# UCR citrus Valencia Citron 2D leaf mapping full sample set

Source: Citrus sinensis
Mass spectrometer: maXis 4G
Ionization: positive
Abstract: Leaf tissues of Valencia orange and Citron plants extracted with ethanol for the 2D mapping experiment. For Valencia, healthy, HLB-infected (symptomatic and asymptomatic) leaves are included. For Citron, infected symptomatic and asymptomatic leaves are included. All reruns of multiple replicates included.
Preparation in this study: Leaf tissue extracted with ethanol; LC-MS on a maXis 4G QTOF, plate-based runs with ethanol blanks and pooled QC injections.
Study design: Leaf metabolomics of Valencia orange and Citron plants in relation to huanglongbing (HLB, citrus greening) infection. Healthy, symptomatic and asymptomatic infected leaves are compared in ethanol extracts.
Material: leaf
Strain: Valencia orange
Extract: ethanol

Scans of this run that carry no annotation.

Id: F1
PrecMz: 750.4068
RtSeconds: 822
mass_to_charge: [219.093,331.145,387.213,471.152,487.181,489.181,637.290,653.321,677.318,693.349,694.351,695.350,696.350,709.381,710.383,711.380,712.382,713.388]
h: [2,2,2,2,2,2,1,2,1,9,4,3,2,100,41,44,14,3]

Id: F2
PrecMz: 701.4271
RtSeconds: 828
mass_to_charge: [193.005,223.062,225.042,241.912,266.994,269.956,287.010,299.061,337.901,356.071,371.102,373.087,374.078,445.111,535.216,645.361,646.376,647.375]
h: [6,4,10,3,5,3,3,4,3,4,13,3,3,5,3,100,34,11]

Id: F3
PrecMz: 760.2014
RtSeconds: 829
mass_to_charge: [207.033,223.061,225.041,226.041,227.021,281.049,283.030,285.007,297.080,299.063,355.073,356.068,357.065,371.101,372.102,373.099,429.088,760.203]
h: [13,50,39,22,23,21,16,13,16,61,45,23,13,100,40,25,21,45]

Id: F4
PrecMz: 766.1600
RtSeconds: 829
mass_to_charge: [209.039,223.068,225.044,227.041,267.002,285.008,299.061,300.054,355.071,356.073,357.069,360.031,371.102,372.091,373.096,374.105,763.199,766.156]
h: [9,22,37,20,11,13,13,28,13,13,18,17,26,14,31,13,24,100]

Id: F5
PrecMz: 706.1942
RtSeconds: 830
mass_to_charge: [223.067,268.980,286.009,299.061,300.056,301.059,355.068,356.070,357.070,358.075,359.026,371.097,373.100,447.122,448.118,646.373,647.370,706.194]
h: [15,7,10,14,10,8,9,7,16,6,10,10,24,15,10,9,11,100]

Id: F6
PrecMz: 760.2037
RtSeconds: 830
mass_to_charge: [223.063,225.044,267.000,281.048,285.017,287.001,299.061,300.061,301.052,355.065,356.068,359.032,371.102,372.093,373.095,429.084,445.112,447.129]
h: [56,90,26,45,24,26,100,37,22,62,21,25,68,32,21,32,38,22]

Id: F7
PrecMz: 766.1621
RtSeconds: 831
mass_to_charge: [224.066,225.065,226.042,285.008,299.068,300.066,301.058,355.063,357.061,358.068,361.023,373.098,431.083,447.121,705.177,707.190,763.212,766.160]
h: [26,20,19,27,28,34,22,21,22,24,29,24,28,18,17,27,28,100]

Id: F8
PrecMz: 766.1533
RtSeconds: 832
mass_to_charge: [148.997,223.067,255.241,260.029,265.104,299.059,356.073,358.048,359.048,371.100,429.252,445.127,619.514,705.201,707.171,763.507,763.684,766.158]
h: [19,25,20,16,25,45,18,21,24,35,17,20,24,34,31,21,18,100]

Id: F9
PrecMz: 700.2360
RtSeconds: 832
mass_to_charge: [223.062,225.050,281.048,285.010,286.018,297.084,299.060,355.070,356.076,357.068,359.026,371.098,372.106,373.097,429.090,445.116,446.115,645.371]
h: [14,21,12,37,13,28,26,41,12,19,13,100,37,14,18,40,18,29]

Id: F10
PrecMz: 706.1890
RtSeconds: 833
mass_to_charge: [208.995,211.010,224.055,225.044,225.076,266.999,298.082,299.064,300.064,301.058,302.058,303.058,361.025,370.255,405.197,579.987,702.804,706.187]
h: [15,32,19,16,17,20,30,17,15,16,19,34,24,20,23,23,18,100]

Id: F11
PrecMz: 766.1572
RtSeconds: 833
mass_to_charge: [85.047,211.004,223.062,225.055,226.041,266.998,283.048,285.004,287.012,299.068,301.067,303.060,355.070,372.096,373.103,375.101,763.262,766.160]
h: [8,8,9,18,12,8,14,9,8,12,23,9,16,14,16,10,9,100]

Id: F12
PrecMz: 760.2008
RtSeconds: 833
mass_to_charge: [223.062,224.065,225.044,226.041,281.050,285.011,297.079,299.063,300.067,355.068,356.069,357.064,371.100,372.102,373.094,429.086,430.092,760.194]
h: [46,13,22,17,16,23,23,51,25,53,15,12,100,34,38,23,14,22]

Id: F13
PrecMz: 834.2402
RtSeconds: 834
mass_to_charge: [149.043,167.054,221.077,225.043,227.030,239.094,284.983,285.010,299.060,344.979,355.072,356.069,357.074,400.986,429.084,504.110,507.024,832.241]
h: [30,59,15,39,19,55,16,26,65,20,100,37,24,18,20,16,16,38]

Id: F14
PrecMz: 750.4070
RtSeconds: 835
mass_to_charge: [80.950,135.969,151.152,153.048,176.115,189.072,219.101,332.154,387.208,431.114,605.490,631.411,693.346,694.359,709.382,710.385,711.379,712.383]
h: [7,6,9,7,8,6,8,9,11,7,7,10,21,13,100,51,52,24]

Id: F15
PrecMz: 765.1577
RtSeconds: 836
mass_to_charge: [223.056,224.063,225.061,226.046,285.008,286.002,298.082,299.066,300.064,356.073,359.027,360.027,371.102,372.104,373.104,374.094,763.464,765.153]
h: [20,12,13,15,11,17,15,14,15,16,19,12,13,20,34,22,15,100]

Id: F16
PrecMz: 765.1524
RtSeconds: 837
mass_to_charge: [168.060,173.991,207.034,223.064,225.084,227.040,298.080,300.057,356.071,371.105,372.106,491.054,505.137,581.069,759.487,763.492,763.530,765.157]
h: [23,13,13,32,22,21,14,13,20,23,13,13,13,13,16,14,13,100]

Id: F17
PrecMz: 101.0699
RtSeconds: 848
mass_to_charge: [82.937,101.070]
h: [11,100]

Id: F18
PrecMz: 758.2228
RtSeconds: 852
mass_to_charge: [221.083,225.042,239.096,240.090,281.051,299.060,344.969,355.072,359.053,360.027,416.041,429.088,430.086,503.107,504.106,505.106,756.496,758.213]
h: [17,41,24,18,16,100,24,14,20,17,16,43,26,27,17,19,18,76]

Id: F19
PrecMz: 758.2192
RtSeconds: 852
mass_to_charge: [149.046,167.053,221.083,225.043,239.094,281.052,299.061,301.053,355.070,356.069,359.027,415.030,429.085,430.091,503.108,504.107,505.110,758.218]
h: [22,24,13,26,25,20,100,13,29,15,27,17,29,21,50,15,13,78]

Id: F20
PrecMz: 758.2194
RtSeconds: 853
mass_to_charge: [149.041,167.054,221.083,225.042,239.094,281.052,299.059,300.061,301.064,355.068,359.025,360.033,429.086,430.084,503.104,504.107,505.103,758.221]
h: [15,14,16,24,41,26,100,15,14,34,40,15,26,16,59,27,16,90]

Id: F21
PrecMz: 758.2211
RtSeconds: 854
mass_to_charge: [149.043,167.053,221.084,225.042,239.094,281.052,299.060,300.061,301.060,344.974,355.068,359.028,415.034,429.090,431.084,503.107,504.105,758.222]
h: [20,25,14,26,39,27,100,29,19,14,33,66,28,45,16,71,36,78]

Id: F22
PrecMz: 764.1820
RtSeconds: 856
mass_to_charge: [167.054,225.045,239.093,241.096,299.060,300.063,301.060,355.078,357.068,359.029,360.029,361.027,431.084,505.105,760.227,761.216,762.222,764.174]
h: [27,47,41,31,100,35,60,33,29,28,31,26,32,29,34,65,38,84]

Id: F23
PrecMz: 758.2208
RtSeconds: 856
mass_to_charge: [149.041,167.054,221.083,225.041,239.094,281.050,285.009,299.061,300.062,344.977,355.070,359.028,360.032,415.034,429.087,503.107,504.110,758.222]
h: [25,32,13,28,28,18,16,100,23,20,15,47,13,19,25,52,22,55]

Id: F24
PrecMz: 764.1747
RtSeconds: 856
mass_to_charge: [149.045,167.053,225.043,239.093,240.097,283.052,299.064,300.062,301.059,361.028,417.035,429.087,504.109,505.107,760.213,761.218,762.213,764.179]
h: [46,37,78,50,35,35,100,73,78,43,34,41,42,70,52,65,42,93]

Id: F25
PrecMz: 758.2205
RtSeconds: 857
mass_to_charge: [149.044,167.054,225.042,239.094,281.052,285.009,299.061,300.061,344.976,355.069,359.029,415.035,429.088,430.087,503.106,504.108,505.104,758.222]
h: [21,24,29,25,20,14,87,17,14,33,29,17,40,16,65,26,28,100]

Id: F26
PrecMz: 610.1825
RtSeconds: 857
mass_to_charge: [149.042,167.051,221.079,226.051,239.095,281.053,285.008,286.010,299.061,300.060,344.979,355.069,356.068,357.067,418.995,419.997,579.120,610.182]
h: [16,21,9,11,46,12,37,11,38,11,14,100,31,13,10,10,11,39]

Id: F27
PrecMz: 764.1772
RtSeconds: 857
mass_to_charge: [149.043,167.053,239.095,240.093,241.094,299.062,300.061,301.061,359.031,360.029,361.022,431.084,504.107,505.101,506.109,760.216,761.220,764.176]
h: [46,32,31,33,36,76,45,73,39,32,39,30,40,48,35,43,47,100]

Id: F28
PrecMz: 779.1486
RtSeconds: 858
mass_to_charge: [152.967,173.975,189.991,196.953,242.944,465.925,513.923,549.452,565.387,594.819,607.779,612.140,645.674,695.086,775.265,776.200,777.224,779.157]
h: [6,12,7,7,8,8,7,7,9,9,7,7,10,12,7,8,32,100]

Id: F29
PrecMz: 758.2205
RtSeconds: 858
mass_to_charge: [149.044,167.056,225.039,239.095,285.009,299.061,300.063,341.017,344.975,355.070,359.028,415.034,429.087,430.091,503.106,504.105,505.096,758.221]
h: [22,25,28,34,12,100,30,15,14,28,41,16,31,14,45,19,13,51]

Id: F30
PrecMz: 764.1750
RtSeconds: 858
mass_to_charge: [149.047,225.038,239.094,299.060,300.062,301.058,356.070,357.073,359.034,361.024,362.026,431.086,505.108,506.107,760.225,761.223,762.218,764.175]
h: [18,33,19,69,35,57,18,18,16,33,21,19,25,26,28,44,23,100]

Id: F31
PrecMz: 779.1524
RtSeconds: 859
mass_to_charge: [195.968,324.871,325.951,402.885,429.870,445.020,476.336,488.921,520.815,608.194,665.585,775.221,775.299,775.474,776.246,777.231,777.282,779.146]
h: [10,13,11,10,16,10,10,12,10,10,15,25,11,11,26,29,11,100]

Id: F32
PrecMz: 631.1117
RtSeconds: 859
mass_to_charge: [196.969,225.056,237.992,271.940,279.924,299.065,317.876,368.945,383.026,420.835,456.963,497.146,556.943,559.487,559.547,627.442,631.113]
h: [12,6,10,4,7,10,8,6,8,6,7,4,7,6,8,6,100]

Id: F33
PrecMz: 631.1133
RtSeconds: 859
mass_to_charge: [80.945,197.047,234.015,248.945,316.836,324.870,355.077,356.071,362.076,417.040,429.983,435.289,451.900,463.955,479.826,510.999,629.332,631.112]
h: [6,6,7,8,6,6,9,6,7,5,6,7,8,7,7,7,6,100]

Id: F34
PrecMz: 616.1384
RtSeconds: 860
mass_to_charge: [167.054,239.093,240.095,241.092,285.011,287.008,288.005,302.055,355.066,356.071,357.069,358.068,359.063,420.993,580.123,613.179,614.184,616.135]
h: [23,30,24,36,30,29,25,27,28,59,100,65,34,26,24,96,32,78]

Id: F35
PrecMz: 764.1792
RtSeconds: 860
mass_to_charge: [149.041,167.054,225.043,227.043,239.097,283.046,287.006,299.058,300.056,301.060,431.079,504.099,505.103,760.205,760.236,761.221,762.214,764.175]
h: [42,37,51,47,36,30,32,91,50,46,38,28,53,49,43,48,53,100]

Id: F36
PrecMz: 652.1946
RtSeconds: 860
mass_to_charge: [91.056,149.045,166.988,167.056,209.020,225.039,239.089,281.050,285.005,286.012,299.061,344.973,355.070,356.069,357.070,373.081,393.236,415.030]
h: [8,8,9,12,8,19,29,26,27,11,39,10,100,35,24,12,11,24]

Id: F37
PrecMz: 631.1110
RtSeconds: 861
mass_to_charge: [152.967,190.923,239.089,272.902,302.081,306.970,355.067,356.058,426.880,434.032,482.971,559.480,580.136,611.189,629.367,631.115]
h: [5,4,5,3,4,4,16,6,3,2,3,4,3,3,4,100]

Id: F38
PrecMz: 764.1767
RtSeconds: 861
mass_to_charge: [167.055,225.042,227.035,239.091,240.097,282.051,283.048,299.059,300.061,301.062,345.976,355.077,431.093,505.112,506.110,760.220,761.218,764.176]
h: [18,28,21,30,16,24,19,33,19,38,18,20,23,43,21,21,46,100]

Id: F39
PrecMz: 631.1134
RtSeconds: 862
mass_to_charge: [132.988,176.084,215.999,217.964,226.956,403.210,414.795,423.853,451.885,506.995,516.879,590.971,609.433,613.960,627.552,628.476,628.791,631.114]
h: [4,3,2,3,4,3,4,3,2,2,2,2,3,2,2,2,2,100]

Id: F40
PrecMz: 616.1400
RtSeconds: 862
mass_to_charge: [149.043,168.054,240.095,241.091,286.010,287.008,299.061,301.058,302.058,355.073,356.069,357.067,358.067,359.063,580.131,613.178,614.178,616.134]
h: [29,23,42,46,26,47,21,28,21,37,73,100,76,31,25,79,51,39]

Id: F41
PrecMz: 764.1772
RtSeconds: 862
mass_to_charge: [167.053,225.033,239.095,282.049,285.010,299.060,300.062,301.056,357.069,359.027,361.025,431.084,505.104,506.099,760.222,761.214,762.212,764.182]
h: [23,19,24,21,19,63,32,29,23,30,30,28,42,21,54,43,35,100]

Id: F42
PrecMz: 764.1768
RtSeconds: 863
mass_to_charge: [149.044,167.054,225.040,227.038,239.094,299.063,300.064,301.060,361.022,430.086,431.079,504.108,505.106,506.111,760.218,761.224,762.224,764.179]
h: [20,22,17,16,25,57,34,51,27,16,21,22,36,27,43,73,30,100]

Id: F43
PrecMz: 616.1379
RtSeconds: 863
mass_to_charge: [167.056,239.094,240.097,241.094,287.006,300.061,301.062,355.068,356.070,357.069,358.066,359.070,418.027,420.984,421.990,613.180,614.186,616.146]
h: [22,42,24,21,25,24,43,25,83,100,75,34,28,22,27,91,45,42]

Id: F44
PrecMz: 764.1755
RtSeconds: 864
mass_to_charge: [225.042,239.098,299.063,300.062,301.060,346.977,360.031,417.033,430.086,431.092,504.106,505.103,506.110,507.099,760.226,761.223,762.220,764.180]
h: [13,19,69,34,36,14,21,23,17,17,18,34,20,13,33,73,31,100]

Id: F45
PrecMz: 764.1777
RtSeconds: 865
mass_to_charge: [225.042,239.095,299.060,300.060,301.057,302.059,357.066,359.026,361.024,417.032,429.085,503.104,505.107,760.212,760.242,761.223,762.221,764.175]
h: [37,19,97,42,86,19,23,24,20,21,21,33,49,33,24,100,39,96]

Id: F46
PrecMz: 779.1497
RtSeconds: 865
mass_to_charge: [90.973,125.031,231.949,277.138,297.911,317.880,338.912,360.931,435.054,493.026,520.835,551.001,559.998,615.352,643.940,726.998,777.240,779.147]
h: [9,8,9,7,10,10,11,8,7,11,7,9,9,8,7,7,10,100]

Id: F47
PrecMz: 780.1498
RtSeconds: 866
mass_to_charge: [80.944,152.965,173.990,240.025,282.938,295.895,325.001,353.233,440.960,520.877,626.751,648.939,673.344,711.378,776.254,777.243,777.537,780.154]
h: [9,7,5,8,6,10,8,8,9,8,6,6,7,6,6,14,8,100]

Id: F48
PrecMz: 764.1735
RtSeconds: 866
mass_to_charge: [225.040,227.041,239.088,285.031,299.059,300.063,301.065,356.078,357.070,360.029,361.027,431.088,504.103,505.110,506.102,760.219,762.227,764.184]
h: [33,22,21,22,100,51,84,22,33,48,44,29,23,41,40,39,31,77]

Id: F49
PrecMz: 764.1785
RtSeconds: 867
mass_to_charge: [149.045,225.042,227.043,239.093,281.054,283.047,299.062,300.062,301.057,357.072,360.023,415.037,417.032,504.108,505.115,761.227,762.222,764.175]
h: [30,35,29,29,19,29,100,29,37,38,19,30,32,24,33,58,42,72]

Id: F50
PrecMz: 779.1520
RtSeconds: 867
mass_to_charge: [215.982,217.950,226.952,253.937,300.961,360.889,381.912,399.916,405.111,527.937,539.090,642.604,684.896,697.827,776.551,777.210,777.474,779.154]
h: [12,11,12,11,13,12,10,10,14,11,12,12,21,15,13,11,12,100]

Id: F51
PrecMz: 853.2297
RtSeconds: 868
mass_to_charge: [113.065,113.089,223.061,225.038,261.105,277.127,286.014,371.107,445.120,476.917,482.773,489.228,546.833,815.074,849.669,851.566,851.635,853.227]
h: [12,7,11,6,5,6,5,6,5,6,5,8,6,6,7,7,6,100]

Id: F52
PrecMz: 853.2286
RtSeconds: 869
mass_to_charge: [91.057,111.066,117.066,207.037,225.042,235.958,239.095,283.049,297.096,300.060,305.030,430.100,551.858,583.789,618.819,739.829,760.742,853.227]
h: [5,6,6,4,17,4,6,4,6,6,5,5,4,5,5,4,5,100]

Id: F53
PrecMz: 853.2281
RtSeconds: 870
mass_to_charge: [151.979,251.956,277.906,287.010,299.038,355.062,357.067,359.062,371.092,372.104,373.082,447.109,505.401,725.771,807.997,846.133,851.572,853.226]
h: [4,3,3,5,3,7,4,3,7,5,3,4,3,3,3,3,4,100]

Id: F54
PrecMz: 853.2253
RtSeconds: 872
mass_to_charge: [167.041,282.935,285.011,286.010,287.012,299.058,302.059,355.074,356.062,356.098,371.099,372.093,373.098,378.993,408.952,447.117,674.857,853.226]
h: [3,3,7,3,2,3,2,7,5,3,4,2,2,2,4,3,3,100]

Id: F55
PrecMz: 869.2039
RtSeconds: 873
mass_to_charge: [127.084,172.974,204.956,217.956,300.946,319.865,355.089,365.092,469.345,595.822,607.396,690.365,690.887,734.375,736.914,843.958,865.550,869.201]
h: [9,9,11,9,10,8,9,9,11,12,11,10,8,12,11,10,9,100]

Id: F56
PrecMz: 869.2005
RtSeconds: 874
mass_to_charge: [80.944,145.932,226.947,235.957,371.922,410.896,476.920,531.885,583.398,592.864,594.840,631.759,703.879,704.817,746.855,778.906,864.509,869.196]
h: [8,7,8,7,7,7,6,6,7,7,7,9,8,7,9,7,8,100]

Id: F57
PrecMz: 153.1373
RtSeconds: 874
mass_to_charge: [131.927,136.022,153.136]
h: [6,5,100]

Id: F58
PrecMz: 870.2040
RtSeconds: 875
mass_to_charge: [130.088,193.968,226.947,242.927,296.900,303.951,326.980,448.945,508.865,526.863,607.865,640.921,733.416,742.823,769.780,776.808,867.542,870.205]
h: [12,9,31,14,12,9,9,10,9,9,11,15,12,10,13,14,9,100]

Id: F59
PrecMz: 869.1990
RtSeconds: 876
mass_to_charge: [184.976,216.921,226.951,252.894,253.969,285.940,303.938,355.891,362.929,365.943,368.938,458.935,463.971,557.909,641.807,730.889,831.855,869.202]
h: [9,11,49,9,12,10,14,12,31,13,10,10,9,13,12,10,11,100]

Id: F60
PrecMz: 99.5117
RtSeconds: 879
mass_to_charge: [74.935,78.998,79.996,88.003,89.000,89.998,94.002,97.009,97.126,98.006]
h: [3,2,2,21,11,2,2,100,3,19]

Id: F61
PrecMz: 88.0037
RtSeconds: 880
mass_to_charge: [77.500]
h: [100]

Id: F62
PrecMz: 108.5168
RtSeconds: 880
mass_to_charge: [83.994,87.002,88.004,89.002,93.958,97.010,98.013,106.013,107.017]
h: [5,10,21,10,6,28,100,19,17]

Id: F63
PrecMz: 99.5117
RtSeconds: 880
mass_to_charge: [74.932,79.000,79.995,83.992,88.004,89.000,92.947,93.000,97.009,98.007]
h: [2,2,2,1,43,3,4,2,100,36]

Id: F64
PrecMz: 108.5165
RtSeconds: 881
mass_to_charge: [77.998,80.930,85.045,86.120,87.006,88.003,94.009,95.011,96.006,97.008,98.010]
h: [38,23,28,18,52,57,31,71,43,30,100]

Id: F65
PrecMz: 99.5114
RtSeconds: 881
mass_to_charge: [79.000,86.940,86.997,88.003,89.002,92.947,96.008,97.008,97.062,98.006]
h: [5,3,6,31,27,5,3,100,2,22]

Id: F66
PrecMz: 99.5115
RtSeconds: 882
mass_to_charge: [78.002,80.002,84.002,87.002,88.003,89.003,96.009,97.008,98.007]
h: [3,4,3,18,39,4,29,100,20]

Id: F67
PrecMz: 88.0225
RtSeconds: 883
mass_to_charge: [77.999,79.595,86.003]
h: [100,18,29]

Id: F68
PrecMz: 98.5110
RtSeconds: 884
mass_to_charge: [87.003,88.004,88.022,90.944,91.948,92.999,95.014,96.008,97.009]
h: [100,10,4,2,3,4,4,74,25]

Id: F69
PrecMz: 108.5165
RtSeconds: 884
mass_to_charge: [77.001,77.997,81.995,86.005,87.003,88.950,89.007,89.934,90.949,95.011,96.009,99.946,105.014]
h: [3,9,2,24,100,1,4,3,8,6,42,8,6]

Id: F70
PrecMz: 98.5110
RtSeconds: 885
mass_to_charge: [77.997,78.999,79.010,82.995,86.006,86.956,87.004,88.004,89.965,90.932,90.946,91.946,95.009,96.009,97.008]
h: [12,2,2,6,9,2,100,7,2,2,4,1,4,83,24]

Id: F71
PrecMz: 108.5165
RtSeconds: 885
mass_to_charge: [77.004,77.998,82.995,86.007,87.003,87.946,89.926,90.944,95.011,96.008,97.010,97.931,98.013,99.013,99.948,100.940,105.014,106.032]
h: [3,6,2,10,100,2,2,2,11,59,4,2,4,2,7,1,3,2]

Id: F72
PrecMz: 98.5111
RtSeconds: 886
mass_to_charge: [77.997,79.017,82.995,86.005,87.003,88.004,88.950,89.001,89.960,90.963,93.000,95.006,96.008,97.009]
h: [9,1,2,3,100,7,2,1,3,2,2,2,62,24]

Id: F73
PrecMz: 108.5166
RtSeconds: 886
mass_to_charge: [77.997,86.002,86.012,87.003,90.003,95.012,96.010,97.027,99.966,104.013,105.015,106.032]
h: [3,6,5,100,6,11,73,5,6,5,8,4]

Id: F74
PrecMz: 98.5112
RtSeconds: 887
mass_to_charge: [77.998,79.017,82.995,83.994,84.945,87.003,87.027,87.118,88.003,90.948,96.008,97.007]
h: [7,2,4,3,2,100,3,3,10,5,92,13]

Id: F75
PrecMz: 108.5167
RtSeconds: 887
mass_to_charge: [77.999,78.045,86.004,87.004,88.025,90.945,94.016,95.012,96.008,97.030,97.988,98.017,99.949,105.011,106.030]
h: [5,4,16,100,4,4,2,5,92,12,3,8,3,6,5]

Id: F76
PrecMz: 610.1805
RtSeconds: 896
mass_to_charge: [167.053,221.084,233.877,239.098,240.092,266.997,281.057,285.013,299.069,300.059,355.071,356.065,375.772,400.985,418.998,434.035,526.761,578.144]
h: [22,25,11,29,19,16,14,16,12,18,100,11,11,12,13,11,12,14]
